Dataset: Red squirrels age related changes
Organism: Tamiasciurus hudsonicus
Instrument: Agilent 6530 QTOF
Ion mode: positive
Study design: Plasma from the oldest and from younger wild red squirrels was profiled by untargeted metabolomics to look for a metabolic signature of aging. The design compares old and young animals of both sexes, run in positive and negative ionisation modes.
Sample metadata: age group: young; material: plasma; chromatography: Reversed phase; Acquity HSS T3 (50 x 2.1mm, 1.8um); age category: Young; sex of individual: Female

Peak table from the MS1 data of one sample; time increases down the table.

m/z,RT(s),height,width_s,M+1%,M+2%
346.259,1378,1.8e3,4,-,-
634.461,1378,1.7e3,9,-,-
367.216,1378,7.0e3,5,-,-
547.375,1378,4.7e3,3,-,-
383.308,1378,4.5e3,3,-,-
471.363,1378,4.5e3,2,-,-
835.536,1378,4.3e3,3,-,-
647.563,1378,3.4e3,3,-,-
559.417,1378,3.3e3,3,-,-
515.389,1378,3.2e3,3,-,-
410.216,1378,3.1e3,3,-,-
880.568,1378,2.8e3,5,-,-
870.571,1378,2.5e3,5,-,-
860.561,1378,2.3e3,3,-,-
436.806,1379,7.2e3,3,55,-
182.966,1379,4.1e3,3,-,-
643.412,1379,3.5e3,5,43,-
642.376,1379,3.1e3,4,-,-
571.379,1379,3.1e3,3,-,-
632.347,1379,3.0e3,4,-,-
872.594,1379,3.0e3,5,-,-
887.576,1379,1.9e3,6,83,58
532.346,1379,1.9e3,3,-,-
626.327,1379,1.7e3,3,-,-
882.581,1379,2.9e3,5,80,58
349.273,1380,4.7e3,5,-,-
304.664,1380,2.7e3,2,-,-
557.374,1380,1.9e3,3,-,-
726.468,1380,2.7e3,4,52,-
389.200,1380,2.6e3,7,-,-
371.226,1380,1.8e3,4,-,-
704.489,1380,1.7e3,3,-,-
166.101,1381,6.3e3,3,-,-
496.343,1381,2.8e3,4,-,-
261.221,1381,2.8e3,3,-,-
495.346,1381,2.2e3,6,-,-
714.478,1381,1.7e3,4,-,-
579.419,1381,1.8e3,6,-,-
511.357,1382,3.0e3,4,-,-
547.386,1382,2.4e3,2,-,-
213.639,1382,2.3e3,6,-,-
600.412,1382,1.9e3,4,-,-
407.322,1382,1.9e3,5,-,-
379.285,1382,1.8e3,4,-,-
716.464,1382,1.7e3,8,-,-
537.320,1382,2.7e3,2,-,-
694.451,1382,2.4e3,6,78,-
305.019,1382,1.7e3,19,-,-
650.424,1383,5.7e3,3,56,-
672.433,1383,3.8e3,3,64,-
647.942,1383,2.5e3,3,-,-
455.948,1383,1.8e3,2,-,-
409.238,1383,8.5e3,4,28,42
628.408,1383,6.3e3,3,57,-
309.212,1383,4.1e3,5,-,-
423.310,1383,3.7e3,5,-,-
350.240,1383,3.2e3,3,-,-
626.429,1383,2.8e3,3,-,-
808.523,1383,2.4e3,4,-,-
461.331,1383,2.1e3,3,-,-
825.693,1383,2.0e3,24,-,-
267.267,1383,1.7e3,20,-,-
414.756,1383,1.7e3,4,-,-
412.245,1383,1.7e3,4,-,-
606.398,1384,8.7e3,2,61,-
584.882,1384,7.1e3,3,-,-
790.558,1384,3.9e3,5,53,-
581.903,1384,3.9e3,3,107,-
603.917,1384,3.7e3,3,81,-
366.210,1384,2.4e3,5,-,-
860.575,1384,2.2e3,4,-,-
395.234,1384,2.0e3,2,-,-
923.714,1384,1.9e3,6,-,-
365.202,1384,8.0e3,2,-,-
347.229,1384,6.7e3,3,-,-
182.969,1384,5.1e3,5,-,-
537.875,1384,4.9e3,3,-,-
559.890,1384,4.2e3,3,87,-
367.198,1384,3.7e3,3,-,-
551.381,1384,1.9e3,4,-,-
496.334,1385,8.6e3,4,47,-
899.715,1385,4.6e3,58,74,-
515.866,1385,4.0e3,3,64,-
413.749,1385,3.7e3,5,-,-
882.597,1385,2.3e3,4,-,-
358.310,1385,2.2e3,4,-,-
872.587,1385,2.0e3,7,-,-
369.351,1385,2.0e3,22,-,-
474.317,1385,6.0e3,3,57,-
493.851,1385,3.3e3,3,55,-
860.586,1385,2.3e3,7,70,-
937.748,1385,2.3e3,16,66,-
167.070,1385,2.0e3,24,-,-
487.376,1386,2.7e3,4,-,-
837.581,1386,2.4e3,2,-,-
449.825,1386,2.3e3,3,-,-
452.800,1386,2.3e3,3,-,-
471.836,1386,2.2e3,3,-,-
817.607,1386,2.1e3,12,-,-
839.563,1386,1.7e3,8,-,-
876.712,1386,3.3e3,26,57,-
430.291,1386,3.0e3,3,51,-
793.569,1386,2.1e3,3,-,-
408.279,1386,1.8e3,3,-,-
816.580,1387,2.4e3,9,-,-
705.514,1387,2.3e3,3,-,-
669.557,1387,2.2e3,12,-,-
749.536,1387,2.1e3,3,-,-
144.969,1387,2.5e3,3,-,-
923.725,1387,2.3e3,10,-,-
146.957,1387,2.0e3,19,-,-
395.226,1387,1.9e3,3,-,-
661.494,1387,1.9e3,3,-,-
818.595,1387,1.6e3,14,50,-
360.291,1388,8.5e3,3,29,-
436.343,1388,5.4e3,2,39,-
185.988,1388,3.4e3,11,-,-
191.109,1388,3.3e3,3,-,-
617.463,1388,2.6e3,3,53,-
335.231,1388,2.3e3,3,-,-
425.272,1388,2.2e3,4,-,-
493.211,1388,2.1e3,3,-,-
159.000,1388,1.7e3,10,-,-
566.419,1388,6.9e3,4,-,-
588.401,1388,3.9e3,4,40,-
803.546,1388,2.8e3,2,76,-
613.386,1388,2.7e3,5,41,-
139.984,1388,2.6e3,15,-,-
573.437,1388,2.0e3,3,-,-
302.688,1388,1.6e3,4,-,-
783.575,1389,8.4e3,3,68,22
426.758,1389,2.2e3,6,36,-
834.543,1389,2.0e3,2,57,-
485.374,1389,1.7e3,3,-,-
814.560,1389,6.1e3,9,-,-
473.244,1389,3.8e3,3,32,-
402.357,1389,3.3e3,4,-,-
147.953,1389,3.1e3,36,-,-
259.191,1389,3.0e3,3,-,-
498.264,1389,2.1e3,3,-,-
159.002,1389,1.8e3,6,-,-
567.376,1390,8.1e3,2,-,-
129.053,1390,2.1e3,3,-,-
409.277,1390,2.1e3,3,-,-
225.647,1390,1.9e3,3,-,-
336.290,1390,7.4e3,3,-,-
287.237,1390,7.1e3,3,20,-
144.065,1390,2.3e3,15,-,-
440.373,1391,5.4e3,3,-,-
496.419,1391,3.2e3,2,-,-
468.403,1391,2.9e3,3,-,-
401.341,1391,2.8e3,3,-,-
267.267,1392,1.9e3,12,-,-
538.411,1392,1.9e3,4,-,-
581.437,1392,1.7e3,2,-,-
187.622,1392,8.1e3,3,21,-
263.236,1392,4.5e3,3,-,-
144.968,1392,2.1e3,4,-,-
485.362,1392,2.0e3,5,-,-
523.376,1392,1.7e3,10,-,-
317.246,1393,7.8e3,3,23,-
397.274,1393,7.2e3,3,-,-
617.477,1394,2.5e3,3,47,-
501.362,1394,2.4e3,3,-,-
448.270,1394,2.1e3,5,-,-
816.576,1394,2.0e3,4,-,-
381.216,1394,1.9e3,4,-,-
857.573,1394,1.8e3,3,-,-
840.574,1394,8.3e3,3,46,-
453.334,1394,7.2e3,8,34,-
182.630,1394,7.2e3,4,28,-
613.441,1394,6.1e3,4,38,-
380.229,1394,6.0e3,4,-,-
421.254,1394,5.9e3,5,31,-
434.213,1394,5.6e3,3,-,-
329.243,1394,5.4e3,4,27,-
369.232,1394,5.3e3,4,27,-
366.229,1394,4.7e3,3,-,-
427.257,1394,4.5e3,2,-,-
444.255,1394,4.5e3,4,-,-
439.279,1394,4.3e3,4,-,-
862.563,1394,4.2e3,4,-,-
453.256,1394,4.1e3,3,-,-
467.206,1394,4.0e3,4,-,-
864.569,1394,2.7e3,3,-,-
629.477,1394,2.6e3,3,-,-
391.214,1394,2.5e3,4,-,-
878.560,1394,2.5e3,5,64,-
819.582,1394,2.3e3,6,-,-
824.549,1394,2.2e3,4,-,-
896.589,1394,2.2e3,5,60,-
880.571,1394,2.1e3,4,-,-
686.462,1394,2.1e3,2,-,-
808.569,1394,2.0e3,4,-,-
858.564,1394,2.0e3,2,61,-
615.455,1394,1.9e3,4,-,-
882.573,1394,1.8e3,7,74,-
412.237,1394,1.7e3,3,-,-
689.552,1394,1.7e3,7,-,-
367.319,1395,2.8e3,4,-,-
